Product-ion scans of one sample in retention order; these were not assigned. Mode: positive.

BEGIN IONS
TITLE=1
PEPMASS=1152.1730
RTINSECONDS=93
952.3381 77
848.2666 85
769.2059 82
732.3058 71
669.2454 74
666.3223 94
657.2297 79
576.1771 80
527.8286 71
526.1720 70
518.2673 73
512.1757 80
483.0390 83
243.0367 80
233.1516 79
232.1528 95
231.1505 999
229.1330 177
213.1703 109
197.1461 79
156.0453 83
116.0429 109
END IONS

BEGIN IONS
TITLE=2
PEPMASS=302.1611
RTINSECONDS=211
287.0782 103
285.1545 172
284.1482 999
282.1354 101
257.1565 261
256.1515 481
215.1455 82
200.0773 75
199.0914 119
198.0678 104
186.0677 85
184.0512 103
181.0383 75
173.0578 185
172.0839 80
172.0505 570
162.0255 84
160.0475 213
159.0409 819
99.0232 86
84.9916 80
51.9326 74
END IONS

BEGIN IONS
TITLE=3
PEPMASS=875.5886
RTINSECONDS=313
545.3425 30
544.3373 34
522.3622 27
440.3021 88
439.2937 248
438.2888 999
435.7587 24
421.2818 47
420.2808 35
396.2489 27
395.2395 45
366.3090 25
364.2483 31
357.2537 24
285.2802 24
284.2763 127
266.2681 61
215.1143 24
212.0981 27
198.0299 54
145.0374 25
124.0111 26
END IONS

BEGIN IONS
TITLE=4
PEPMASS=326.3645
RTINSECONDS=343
326.3643 999
316.8592 58
311.2468 58
281.2568 57
277.9160 57
273.2098 64
269.1599 47
257.9225 51
238.8009 60
214.2343 48
187.2020 86
186.1968 324
186.1351 58
185.1842 49
184.1765 45
174.8271 54
174.0760 45
162.0305 44
159.0628 52
156.1423 49
117.0348 58
109.0668 64
END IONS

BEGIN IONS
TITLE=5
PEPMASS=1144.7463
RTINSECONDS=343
818.6080 117
816.5721 308
790.5599 207
770.5800 131
757.5439 265
756.5457 246
755.5557 133
723.4837 127
720.8713 142
676.5402 166
675.5297 240
550.3985 156
550.3619 135
488.3114 119
467.3336 127
466.3223 999
374.1963 148
312.3210 164
264.2541 123
249.2323 125
215.9868 115
184.0532 277
END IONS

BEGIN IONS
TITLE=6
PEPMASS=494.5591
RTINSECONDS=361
494.5588 999
492.3430 34
472.0919 33
450.3409 28
442.8377 31
413.3178 29
363.1688 29
340.3636 28
340.2946 26
291.1923 28
284.3107 37
270.2989 52
267.1741 28
242.2655 60
228.9625 28
184.0476 67
161.1056 30
154.9743 28
140.0334 30
133.1115 27
86.0565 27
85.0624 73
END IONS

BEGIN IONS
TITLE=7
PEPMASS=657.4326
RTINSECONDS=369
599.3685 161
597.3561 188
528.3100 235
527.2875 204
489.2465 269
475.3775 190
471.2264 196
433.1732 308
415.1662 261
351.2100 208
331.1175 273
324.1767 430
323.1704 736
267.1077 999
260.1548 214
259.1530 277
219.1542 353
215.1201 159
184.0500 216
163.0838 253
146.9552 306
109.0651 157
END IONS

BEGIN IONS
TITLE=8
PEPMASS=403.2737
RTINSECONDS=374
403.2726 999
321.2629 65
298.2442 61
252.2520 71
252.1004 78
237.0656 66
233.0087 74
229.1674 59
218.1989 79
188.1346 75
173.0600 68
151.1250 70
135.0896 64
132.0548 59
124.9897 100
124.9586 65
121.0715 67
119.0507 73
115.0440 86
114.9768 68
109.0643 68
97.0249 61
END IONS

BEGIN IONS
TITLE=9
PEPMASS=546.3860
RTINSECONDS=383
546.3906 341
472.3457 255
393.3821 250
392.3786 599
379.1121 139
375.3739 366
374.3654 999
304.2753 146
290.2738 187
287.1322 164
280.0347 146
278.2604 152
266.2662 162
246.1318 146
191.0829 137
159.0980 150
154.9848 280
147.0872 150
141.9986 143
125.9652 134
119.0512 137
95.0483 159
END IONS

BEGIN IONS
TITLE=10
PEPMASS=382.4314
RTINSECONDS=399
382.4302 999
378.4051 114
367.7991 84
333.3336 98
324.3166 89
305.2687 106
275.2586 86
270.3070 73
269.1740 96
252.1229 82
249.0857 72
214.9982 92
201.0465 70
197.0716 84
187.1979 70
170.9481 86
165.0646 95
164.8960 78
140.1161 93
130.1307 112
128.1104 96
109.0654 98
END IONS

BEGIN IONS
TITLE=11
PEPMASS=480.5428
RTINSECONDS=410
480.5423 999
478.5255 66
475.8794 57
475.7016 61
464.5103 94
452.4658 68
380.3325 68
282.2917 73
266.2638 65
258.2566 99
257.2784 65
255.2953 63
254.3020 64
254.2624 67
252.0339 64
228.2130 106
223.0490 68
205.8756 60
168.2135 67
101.0381 75
89.0225 75
54.0352 77
END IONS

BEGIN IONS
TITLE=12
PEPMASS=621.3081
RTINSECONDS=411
621.3085 103
565.2392 204
510.1779 224
509.1801 999
454.1181 102
453.1167 305
398.0514 81
397.0448 85
371.1923 89
335.1673 200
280.1016 122
279.0996 469
272.1957 90
271.1892 370
241.0427 272
224.0342 93
223.0321 559
215.1205 173
174.9870 84
159.0555 109
147.0886 90
121.0640 86
END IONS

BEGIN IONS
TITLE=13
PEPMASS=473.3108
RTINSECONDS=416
473.3167 88
470.4525 93
470.3689 106
466.9706 103
447.2848 88
418.2523 88
417.2486 143
384.2040 91
362.2391 90
362.1795 164
361.1829 999
314.7081 90
306.1158 145
305.1167 578
249.0483 150
244.8081 93
238.1228 93
173.0102 90
152.0062 112
119.0550 106
95.0469 94
81.0291 97
END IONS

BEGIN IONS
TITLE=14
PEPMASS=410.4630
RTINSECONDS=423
410.4606 999
407.2101 38
405.1707 33
376.4389 40
372.1581 33
364.3526 32
362.3782 43
335.9482 47
270.3035 50
244.2768 61
242.2730 37
240.1245 53
237.8133 34
188.9810 35
186.1989 101
162.9942 45
159.1660 35
140.0337 39
109.0676 100
95.0431 40
93.0259 47
83.0069 44
END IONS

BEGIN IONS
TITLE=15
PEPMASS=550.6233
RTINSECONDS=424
550.6246 999
548.6019 178
534.5549 109
533.2566 97
509.5406 187
497.2681 100
417.3295 95
395.1058 100
298.3386 123
296.3040 97
282.2587 100
270.2643 99
264.2580 95
256.2464 102
248.9977 113
195.0809 102
190.0979 115
177.1487 102
175.1089 120
149.0303 100
124.1021 137
89.0208 99
END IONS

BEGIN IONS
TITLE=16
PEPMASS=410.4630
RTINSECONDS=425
410.4625 999
333.6525 30
331.9190 31
268.2805 27
247.8318 32
243.2739 30
242.2631 51
237.1268 28
233.7711 35
214.2312 29
199.1477 25
186.1961 57
185.1548 25
162.0258 25
144.0479 29
109.0688 104
107.0539 39
96.0343 29
95.0546 33
89.0207 59
87.9394 22
81.0291 23
END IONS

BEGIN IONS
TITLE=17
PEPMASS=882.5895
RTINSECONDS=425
882.5894 999
880.7209 169
878.6942 187
820.6227 106
819.6291 107
817.5858 143
816.5840 172
814.5218 117
782.5681 119
756.5510 164
707.4819 107
698.5314 117
697.4742 117
466.3352 119
451.3677 184
446.2670 109
433.0989 109
374.1470 176
305.9658 176
286.9787 125
218.1255 111
184.0510 617
END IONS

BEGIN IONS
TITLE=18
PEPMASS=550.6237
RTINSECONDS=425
550.6235 999
536.5389 64
534.5607 69
508.5334 60
494.5688 65
492.5283 65
484.9647 60
414.8879 80
409.3106 64
396.6521 62
395.3940 61
376.3809 145
363.3133 60
336.3634 71
298.3538 77
284.2762 67
283.2380 61
282.2518 85
270.3000 81
256.2525 96
158.0416 60
117.0350 76
END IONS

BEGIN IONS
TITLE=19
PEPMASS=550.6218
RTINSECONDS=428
550.6215 999
535.5511 153
530.3857 141
508.5392 141
507.2753 123
496.9142 141
496.4888 128
477.0334 169
474.3584 182
404.1741 128
395.3972 219
394.3987 246
377.4378 125
377.3829 401
376.3809 317
298.3328 125
270.2997 219
256.2427 173
216.8996 157
211.1204 164
192.9950 150
164.9543 166
END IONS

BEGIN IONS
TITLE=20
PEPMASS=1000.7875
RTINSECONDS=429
998.7081 66
862.5540 70
793.5764 78
723.5417 61
697.5214 79
689.4541 51
665.4617 102
664.4546 376
663.4520 999
609.3911 90
608.3931 106
607.3853 221
589.9213 54
552.3298 83
551.3218 186
507.2632 81
495.2687 64
434.1826 52
396.1256 51
395.1212 68
338.1017 54
337.0908 176
END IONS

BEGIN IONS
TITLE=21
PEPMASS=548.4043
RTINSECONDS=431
548.4014 137
475.3866 84
466.1085 89
396.1976 90
395.4003 228
394.3987 348
393.3813 97
377.3915 120
376.3848 999
304.1686 84
284.2800 123
283.2586 85
250.2386 94
236.2231 92
197.1135 94
172.9923 88
154.9791 111
153.0625 90
149.0329 90
115.0537 93
98.9464 99
84.9937 89
END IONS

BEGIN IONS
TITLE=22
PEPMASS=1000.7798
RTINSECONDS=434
889.4044 137
804.5359 144
800.1663 135
792.5824 196
665.4528 180
664.4572 348
663.5289 208
663.4479 999
660.5095 135
608.3961 372
607.3766 703
499.9582 142
496.2712 135
494.5496 251
477.2109 194
381.1154 185
309.2751 147
225.0233 142
184.0528 149
125.9762 161
112.9873 140
104.0748 149
END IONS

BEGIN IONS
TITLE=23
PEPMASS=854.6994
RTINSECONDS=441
854.6978 95
850.6060 72
794.6156 87
758.5374 77
604.2946 61
578.5236 69
577.5118 126
562.5360 63
544.7616 62
504.3389 78
494.3384 62
390.1732 64
360.3142 61
305.9655 136
295.9579 61
285.0004 117
246.1287 61
231.0793 64
187.0859 67
184.0496 999
81.0326 61
47.0276 66
END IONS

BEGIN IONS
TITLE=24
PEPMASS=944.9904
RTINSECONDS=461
944.9946 999
883.7824 379
874.5754 465
860.0856 418
850.9799 387
814.8434 356
798.7454 426
784.9841 550
766.2494 418
723.8694 356
722.7413 511
682.2691 387
678.8428 434
630.8769 441
568.9857 356
476.2523 418
269.1080 465
249.1384 372
183.0853 387
137.0471 372
132.9762 434
104.0708 488
END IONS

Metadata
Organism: Homo sapiens
Mass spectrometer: maXis
Method: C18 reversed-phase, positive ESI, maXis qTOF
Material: sputum
Project: Cross Sectional CF Sputum Samples
Repository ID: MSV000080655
